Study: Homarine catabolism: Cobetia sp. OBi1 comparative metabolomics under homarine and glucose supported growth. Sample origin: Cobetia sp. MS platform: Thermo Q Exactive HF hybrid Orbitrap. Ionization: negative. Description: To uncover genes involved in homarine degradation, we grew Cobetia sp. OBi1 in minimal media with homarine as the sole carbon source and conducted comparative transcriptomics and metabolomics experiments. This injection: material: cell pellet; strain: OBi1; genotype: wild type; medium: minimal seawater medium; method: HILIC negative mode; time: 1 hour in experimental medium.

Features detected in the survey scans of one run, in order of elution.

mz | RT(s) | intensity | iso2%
120.030 | 353 | 5.4e4 | -
216.089 | 353 | 4.1e4 | -
96.019 | 353 | 3.7e4 | -
116.034 | 353 | 3.6e4 | -
174.078 | 353 | 3.5e4 | -
119.024 | 353 | 3.3e4 | -
121.028 | 354 | 1.1e5 | -
61.027 | 354 | 7.7e4 | -
125.899 | 354 | 6.8e4 | -
280.042 | 354 | 6.5e4 | -
281.018 | 354 | 4.6e4 | -
156.995 | 354 | 3.2e4 | -
281.036 | 355 | 1.9e5 | -
211.277 | 355 | 6.9e4 | -
140.034 | 355 | 5.1e4 | -
159.011 | 355 | 4.2e4 | -
481.194 | 355 | 4.1e4 | -
214.080 | 356 | 2.4e5 | -
289.068 | 356 | 1.1e5 | -
327.045 | 356 | 7.8e4 | -
112.016 | 356 | 5.5e4 | -
103.014 | 356 | 3.5e4 | -
61.001 | 357 | 1.8e5 | -
326.187 | 357 | 3.7e4 | -
123.008 | 357 | 3.2e4 | -
93.019 | 358 | 9.8e4 | -
303.029 | 358 | 6.6e4 | -
360.998 | 358 | 6.4e4 | -
227.076 | 358 | 5.0e4 | -
305.037 | 358 | 3.4e4 | -
454.150 | 359 | 1.0e5 | -
403.147 | 359 | 7.9e4 | -
206.163 | 359 | 7.4e4 | -
158.016 | 359 | 4.8e4 | -
381.006 | 360 | 2.2e5 | -
97.040 | 360 | 1.7e5 | -
65.997 | 360 | 1.3e5 | -
67.029 | 360 | 1.2e5 | -
108.055 | 360 | 1.1e5 | -
135.067 | 360 | 8.4e4 | -
244.059 | 360 | 4.1e4 | -
115.014 | 360 | 3.8e4 | -
66.008 | 361 | 2.1e5 | -
265.044 | 361 | 2.0e5 | -
99.019 | 361 | 1.8e5 | -
69.008 | 361 | 1.3e5 | -
90.009 | 361 | 1.1e5 | -
93.008 | 361 | 1.1e5 | -
76.003 | 361 | 9.2e4 | -
74.024 | 361 | 8.7e4 | -
123.066 | 361 | 8.2e4 | -
68.024 | 361 | 6.3e4 | -
89.013 | 361 | 6.3e4 | -
125.046 | 361 | 5.7e4 | -
185.082 | 361 | 4.1e4 | -
340.045 | 361 | 3.4e4 | -
115.050 | 361 | 3.2e4 | -
116.024 | 362 | 7.3e4 | -
93.019 | 362 | 7.3e4 | -
200.056 | 362 | 6.7e4 | -
212.132 | 362 | 6.6e4 | -
119.024 | 362 | 4.7e4 | -
117.045 | 362 | 3.3e4 | -
136.051 | 363 | 2.8e5 | -
133.051 | 363 | 2.8e5 | -
121.051 | 363 | 2.8e5 | -
110.035 | 363 | 2.6e5 | -
116.933 | 363 | 2.5e5 | -
130.040 | 363 | 2.5e5 | -
105.045 | 363 | 2.4e5 | -
163.062 | 363 | 2.4e5 | -
123.055 | 363 | 2.2e5 | -
148.051 | 363 | 2.2e5 | -
118.040 | 363 | 2.2e5 | -
150.066 | 363 | 2.1e5 | -
95.024 | 363 | 2.0e5 | -
131.035 | 363 | 2.0e5 | -
134.035 | 363 | 1.9e5 | -
171.067 | 363 | 1.9e5 | -
124.050 | 363 | 1.8e5 | -
122.035 | 363 | 1.8e5 | -
157.051 | 363 | 1.6e5 | -
177.077 | 363 | 1.5e5 | -
138.066 | 363 | 1.5e5 | -
134.071 | 363 | 1.2e5 | -
108.019 | 363 | 1.2e5 | -
175.062 | 363 | 1.1e5 | -
173.083 | 363 | 1.0e5 | -
84.019 | 363 | 9.9e4 | -
146.071 | 363 | 9.8e4 | -
198.078 | 363 | 9.6e4 | -
121.040 | 363 | 9.3e4 | -
148.112 | 363 | 9.3e4 | -
144.056 | 363 | 8.8e4 | -
212.016 | 363 | 7.8e4 | -
189.077 | 363 | 7.8e4 | -
149.046 | 363 | 7.8e4 | -
161.082 | 363 | 6.9e4 | -
165.077 | 363 | 4.7e4 | -
146.035 | 363 | 4.1e4 | -
